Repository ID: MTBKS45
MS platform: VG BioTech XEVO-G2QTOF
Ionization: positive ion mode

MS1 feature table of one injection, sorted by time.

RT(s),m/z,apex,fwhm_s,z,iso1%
708,703.414,4.2e2,1,-,-
708,698.449,3.9e2,1,-,-
708,766.514,8.6e2,1,-,-
708,743.431,5.6e2,2,-,-
708,759.413,4.2e2,3,-,-
709,147.930,3.9e2,1,-,-
709,766.499,8.2e2,1,-,-
709,391.288,3.6e2,1,-,-
709,99.092,3.6e2,3,-,-
709,114.090,3.5e2,1,-,-
709,130.163,3.8e2,1,-,-
709,382.322,3.8e2,1,-,-
709,743.422,3.9e2,1,-,-
709,461.323,5.1e2,2,-,-
709,188.955,3.8e2,1,-,-
709,279.091,6.9e2,2,-,-
709,251.187,5.9e2,8,-,-
710,770.492,5.9e2,1,-,-
710,766.515,5.8e2,1,-,-
710,743.450,4.0e2,1,-,-
710,834.579,3.4e2,1,1,62
710,586.446,5.1e2,1,-,-
710,174.129,5.0e2,4,-,-
710,769.488,6.5e2,2,1,55
710,85.075,3.9e2,1,-,-
710,207.160,6.9e2,6,-,-
711,229.144,7.4e2,1,-,-
711,382.314,3.8e2,2,-,-
711,170.098,4.8e2,4,-,-
711,158.096,4.1e2,3,-,-
711,171.148,6.8e2,3,-,-
711,190.959,5.2e2,1,-,-
711,215.129,4.5e2,1,-,-
711,149.026,4.3e2,1,-,-
711,182.193,3.4e2,3,-,-
712,187.126,4.0e2,1,-,-
713,382.318,4.0e2,3,-,-
713,182.193,3.7e2,2,-,-
713,103.132,4.0e2,1,-,-
713,215.126,4.1e2,3,-,-
713,188.959,6.4e2,8,-,-
713,608.279,3.5e2,1,-,-
714,182.189,3.8e2,1,-,-
714,338.344,6.0e2,2,-,-
714,567.423,4.7e2,2,-,-
714,174.126,3.9e2,3,-,-
715,147.932,6.5e2,1,-,-
715,251.191,4.0e2,1,-,-
715,139.123,4.6e2,1,-,-
715,207.159,6.1e2,3,-,-
715,182.191,4.3e2,1,-,-
715,114.092,3.9e2,1,-,-
715,158.096,5.4e2,1,-,-
716,338.350,4.2e2,2,-,-
716,338.344,5.2e2,3,-,-
716,130.160,4.7e2,1,-,-
716,251.181,3.8e2,1,-,-
716,608.295,4.8e2,5,-,-
718,187.128,3.7e2,2,-,-
718,215.127,3.9e2,4,-,-
719,338.339,5.5e2,1,-,-
719,608.285,3.9e2,1,-,-
719,251.189,4.9e2,1,-,-
719,338.348,4.9e2,1,-,-
719,103.132,4.2e2,3,-,-
719,139.124,4.0e2,3,-,-
719,419.316,8.6e2,3,-,-
719,149.932,5.5e2,6,-,-
719,130.163,4.0e2,0,-,-
719,88.077,4.8e2,3,-,-
719,188.957,5.0e2,1,-,-
719,102.093,4.3e2,2,-,-
720,188.959,5.0e2,5,-,-
720,338.343,6.3e2,2,-,-
720,382.314,3.8e2,1,-,-
720,606.277,7.1e2,1,-,-
720,207.160,7.4e2,2,-,-
720,170.098,6.2e2,2,-,-
721,419.316,6.9e2,4,-,-
721,88.078,4.0e2,1,-,-
721,151.098,3.7e2,1,-,-
721,174.128,5.2e2,1,-,-
721,85.077,5.5e2,8,-,-
721,149.025,4.1e2,1,-,-
721,190.959,5.8e2,1,-,-
722,207.158,6.6e2,1,-,-
722,158.097,5.8e2,4,-,-
722,419.324,6.0e2,1,-,-
722,338.337,5.4e2,1,-,-
722,170.101,3.8e2,1,-,-
722,207.161,7.5e2,1,-,-
723,251.187,6.9e2,5,-,-
723,606.286,6.7e2,4,-,-
723,215.129,3.8e2,1,-,-
723,174.131,4.0e2,1,-,-
724,139.124,5.2e2,4,-,-
724,608.304,3.9e2,1,-,-
724,340.348,3.6e2,0,-,-
724,170.096,4.8e2,3,-,-
724,88.077,4.7e2,4,-,-
725,182.192,5.7e2,5,-,-
725,251.185,4.6e2,2,-,-
725,606.284,7.5e2,2,-,-
725,250.180,4.0e2,1,-,-
725,207.160,6.8e2,5,-,-
725,193.159,3.8e2,2,-,-
725,188.958,4.6e2,1,-,-
725,382.316,4.2e2,1,-,-
725,226.180,4.1e2,1,-,-
725,149.933,4.8e2,2,-,-
725,215.128,4.7e2,1,-,-
726,321.314,6.6e2,1,-,-
726,146.981,7.5e2,3,-,-
726,182.189,4.3e2,1,-,-
726,228.197,6.3e2,2,-,-
726,158.098,5.9e2,2,-,-
727,587.472,4.7e2,1,-,-
727,174.131,4.1e2,1,-,-
727,606.274,5.5e2,1,-,-
727,188.958,5.6e2,1,-,-
727,787.471,3.8e2,2,-,-
727,251.185,5.7e2,1,-,-
727,606.288,5.5e2,2,-,-
727,794.575,4.9e2,2,1,55
727,182.191,4.9e2,1,-,-
727,766.551,4.0e2,3,1,42
728,170.097,4.5e2,2,-,-
728,382.318,3.6e2,2,-,-
728,794.562,3.5e2,1,-,-
728,149.932,5.0e2,4,-,-
728,792.563,7.0e2,3,-,-
728,614.483,5.1e2,0,1,14
728,114.092,3.5e2,2,-,-
729,215.127,3.8e2,2,-,-
729,158.097,4.5e2,1,-,-
729,820.591,4.1e2,2,-,-
729,613.484,8.4e2,2,1,51
729,797.522,4.5e2,2,-,-
729,102.093,3.4e2,2,-,-
729,170.096,3.5e2,1,-,-
729,793.558,3.9e2,1,-,-
729,130.161,3.6e2,2,-,-
729,813.493,5.8e2,2,-,-
730,251.187,5.8e2,2,-,-
730,607.296,7.5e2,1,1,31
730,279.094,7.8e2,10,-,-
730,88.076,5.0e2,2,-,-
730,85.077,5.6e2,2,-,-
730,149.025,4.3e2,4,-,-
730,215.123,3.7e2,2,-,-
730,170.097,3.8e2,3,-,-
731,171.150,5.9e2,2,-,-
731,607.292,7.4e2,1,-,-
731,88.079,3.8e2,1,-,-
732,102.092,4.3e2,4,-,-
732,158.101,3.9e2,1,-,-
732,207.160,7.4e2,5,1,21
732,251.186,6.1e2,1,-,-
732,130.160,4.3e2,2,-,-
732,158.096,5.6e2,1,1,18
733,99.093,7.5e2,2,-,-
733,171.150,4.6e2,4,-,-
733,174.128,4.5e2,1,-,-
733,113.108,4.6e2,1,-,-
733,139.124,4.9e2,1,-,-
733,170.095,4.4e2,1,-,-
733,114.092,4.0e2,1,-,-
734,606.286,3.9e2,1,-,-
734,149.932,5.9e2,8,-,-
734,158.099,5.0e2,2,-,-
735,130.159,4.5e2,2,-,-
735,215.126,4.5e2,1,-,-
735,103.131,4.1e2,3,-,-
735,259.155,3.4e2,1,-,-
735,130.162,4.0e2,2,-,-
736,146.979,4.0e2,1,-,-
737,607.292,8.4e2,6,1,29
737,188.958,4.8e2,4,-,-
738,182.191,4.6e2,2,-,-
738,611.174,3.9e2,1,-,-
738,190.960,4.2e2,1,-,-
738,170.097,4.1e2,5,-,-
738,190.958,6.8e2,2,-,-
738,252.219,3.4e2,1,-,-
738,158.097,5.4e2,2,-,-
738,130.162,3.4e2,3,-,-
739,139.125,4.6e2,6,-,-
739,207.160,7.0e2,7,-,-
739,611.187,7.0e2,2,-,-
739,149.934,5.2e2,1,-,-
739,147.932,6.4e2,3,-,-
739,612.186,5.5e2,1,-,-
739,638.219,4.3e2,2,1,67
739,188.956,4.4e2,1,-,-
740,611.177,6.0e2,1,-,-
740,607.301,5.8e2,1,-,-
740,171.153,4.3e2,1,-,-
740,611.187,6.0e2,2,-,-
740,182.189,3.6e2,3,-,-
741,252.219,3.9e2,1,-,-
741,85.077,4.8e2,1,-,-
741,382.322,3.7e2,3,-,-
741,215.126,4.2e2,4,-,-
741,171.150,5.7e2,5,-,-
741,130.160,4.3e2,2,-,-
742,279.093,6.1e2,1,-,-
742,88.076,5.1e2,1,-,-
742,610.193,4.8e2,1,-,-
742,102.092,4.2e2,1,-,-
742,338.339,5.2e2,1,-,-
743,207.161,6.1e2,3,-,-
743,251.185,5.1e2,3,-,-
743,382.314,3.8e2,1,-,-
743,279.095,6.2e2,2,-,-
743,88.078,4.5e2,3,-,-
743,182.192,3.6e2,1,-,-
744,607.294,5.1e2,2,-,-
744,88.075,3.8e2,1,-,-
744,251.191,3.7e2,1,-,-
744,188.960,5.2e2,3,-,-
744,174.129,5.2e2,5,-,-
745,190.958,5.3e2,4,-,-
745,207.159,5.3e2,3,-,-
746,170.097,4.2e2,1,-,-
746,103.132,4.9e2,3,-,-
746,251.187,4.3e2,4,-,-
746,171.149,4.3e2,1,-,-
746,130.160,3.5e2,1,-,-
746,338.340,4.3e2,1,-,-
746,188.961,4.2e2,4,-,-
747,139.124,5.2e2,3,-,-
747,171.149,5.6e2,1,-,-
748,188.958,5.9e2,9,-,-
749,215.127,4.6e2,8,-,-
749,158.098,5.8e2,5,-,-
749,338.341,5.5e2,3,-,-
749,338.344,5.9e2,2,1,19
749,88.077,5.1e2,5,-,-
750,252.218,4.0e2,1,-,-
750,114.092,3.5e2,3,-,-
750,147.932,6.5e2,6,-,-
750,149.932,6.0e2,4,-,-
750,301.164,3.8e2,1,-,-
751,139.124,4.6e2,5,-,-
751,607.287,4.7e2,2,-,-
751,171.147,4.4e2,1,-,-
751,215.126,3.9e2,2,-,-
751,102.092,4.7e2,1,-,-
752,207.161,7.0e2,6,-,-
753,382.318,3.7e2,2,-,-
753,215.126,4.5e2,1,-,-
753,174.126,3.9e2,1,-,-
753,338.343,5.0e2,5,1,17
754,85.078,5.0e2,1,-,-
754,200.201,4.0e2,1,-,-
754,130.160,8.1e2,3,-,-
754,186.151,4.7e2,1,-,-
754,234.011,5.2e2,1,-,-
755,427.380,5.6e2,2,-,-
755,149.023,4.7e2,2,-,-
755,428.381,3.8e2,1,-,-
755,449.363,3.4e2,1,-,-
755,171.149,5.2e2,1,-,-
755,236.029,5.1e2,4,-,-
755,234.014,8.4e2,3,-,-
755,190.959,5.6e2,5,-,-
755,290.076,3.5e2,2,-,-
756,238.024,3.6e2,1,-,-
756,192.986,4.5e2,2,-,-
756,204.021,7.4e2,3,-,-
756,147.984,6.4e2,4,-,-
756,205.041,5.0e2,3,-,-
757,349.182,4.6e2,3,-,-
757,85.077,4.2e2,3,-,-
757,229.139,5.9e2,1,-,-
758,234.010,3.8e2,1,-,-
758,273.170,4.6e2,2,1,16
758,188.960,4.4e2,1,-,-
759,232.022,4.8e2,1,-,-
759,338.346,4.7e2,1,-,-
759,607.288,3.5e2,2,-,-
760,124.087,3.4e2,1,-,-
761,279.096,7.1e2,2,-,-
761,764.529,4.6e2,1,-,-
761,338.346,3.6e2,1,1,28
761,85.077,3.5e2,2,-,-
761,105.957,3.6e2,1,-,-
761,279.092,6.6e2,2,-,-
762,99.093,5.4e2,1,-,-
762,338.340,3.5e2,4,-,-
762,273.167,4.5e2,2,-,-
762,750.526,3.5e2,3,-,-
763,158.098,6.4e2,2,-,-
763,99.092,3.7e2,1,-,-
763,207.160,3.6e2,4,-,-
763,139.124,4.7e2,1,-,-
763,252.215,4.3e2,1,-,-
763,382.321,4.1e2,2,1,34
763,251.182,4.1e2,1,-,-
764,607.298,4.0e2,2,-,-
764,99.092,4.7e2,1,-,-
764,103.132,3.4e2,1,-,-
764,301.163,4.0e2,2,-,-
764,279.095,7.2e2,5,-,-
764,190.958,4.2e2,3,-,-
764,124.088,3.5e2,1,-,-
765,171.150,5.3e2,1,-,-
765,234.013,4.1e2,2,-,-
765,188.960,3.8e2,2,-,-
765,232.014,7.8e2,1,-,-
765,147.933,5.6e2,2,-,-
766,149.932,5.9e2,2,-,-
766,190.990,4.1e2,1,-,-
766,259.155,4.7e2,1,-,-
766,359.241,4.3e2,0,-,-
766,257.140,3.6e2,1,-,-
766,301.156,3.6e2,1,-,-
766,105.955,6.4e2,2,-,-
766,252.221,4.2e2,1,-,-
766,145.985,7.8e2,2,-,-
766,382.315,4.2e2,1,-,-
766,201.978,4.3e2,1,-,-
767,219.992,4.2e2,2,-,-
767,181.014,3.6e2,1,-,-
767,172.113,3.4e2,2,-,-
767,127.970,7.8e2,0,-,-
767,217.107,6.3e2,1,-,-
767,926.587,6.0e2,1,-,-
767,226.014,5.8e2,1,-,-
767,195.124,5.4e2,1,-,-
767,132.038,4.0e2,2,-,-
767,288.896,3.8e2,1,-,-
767,527.849,3.6e2,1,-,-
767,381.081,8.2e2,0,-,-
767,947.511,7.6e2,1,-,-
767,937.587,3.5e2,1,-,-
767,158.097,8.5e2,3,-,-
767,780.558,7.4e2,1,1,51
767,445.046,7.0e2,1,-,-
767,732.563,6.7e2,1,1,71
767,299.197,6.7e2,1,-,-
767,138.979,6.4e2,1,-,-
767,447.041,4.5e2,1,-,-
767,631.330,4.5e2,2,-,-
767,893.488,4.5e2,1,-,-
767,778.532,7.2e2,1,-,-
767,490.820,5.1e2,1,-,-
767,1039.514,4.2e2,1,-,-
767,965.547,3.6e2,1,-,-
767,307.120,3.6e2,1,-,-
767,343.925,8.2e2,2,-,-
767,220.540,7.7e2,1,-,-
767,221.995,5.6e2,2,-,-
767,345.920,5.0e2,2,-,-
767,646.301,4.7e2,1,-,-
767,252.861,4.6e2,1,-,-
767,564.270,4.4e2,2,-,-
767,495.764,3.6e2,2,-,-
767,334.907,6.2e2,1,-,-
767,200.025,6.0e2,0,-,-
767,614.475,4.6e2,1,-,-
767,341.901,3.8e2,2,-,-
767,94.046,3.4e2,1,-,-
767,354.934,8.8e2,1,-,-
767,113.519,7.3e2,3,-,-
767,334.913,7.1e2,2,-,-
767,127.526,6.6e2,1,-,-
767,645.298,6.5e2,1,-,-
767,488.275,6.4e2,1,2,42
767,549.218,6.2e2,0,-,-
767,485.257,5.3e2,1,-,-
767,299.701,4.7e2,1,-,-
767,160.985,4.5e2,2,-,-
768,144.959,7.2e2,2,-,-
768,151.036,7.1e2,1,-,-
768,332.920,7.0e2,1,-,-
768,303.896,6.1e2,2,-,-
768,165.988,6.0e2,1,-,-
768,484.739,6.0e2,1,-,-
768,169.029,5.7e2,1,-,-
768,81.520,5.7e2,1,-,-
768,265.893,5.7e2,1,-,-
768,274.905,5.3e2,1,-,-
768,445.042,4.7e2,1,-,-
768,273.896,4.6e2,2,-,-
768,258.916,4.3e2,2,-,-
768,330.891,4.0e2,1,-,-
768,332.915,7.3e2,1,-,-
768,576.503,7.3e2,1,-,-
768,252.857,6.4e2,1,-,-
768,263.895,5.2e2,1,-,-
768,551.505,4.9e2,1,-,-
768,239.238,4.8e2,2,-,-
768,520.262,4.2e2,1,-,-
768,100.959,4.1e2,1,-,-
768,202.996,3.8e2,1,-,-
768,473.162,3.8e2,1,-,-
768,458.832,3.6e2,2,-,-
768,180.005,7.3e2,2,-,-
768,153.997,4.7e2,1,-,-
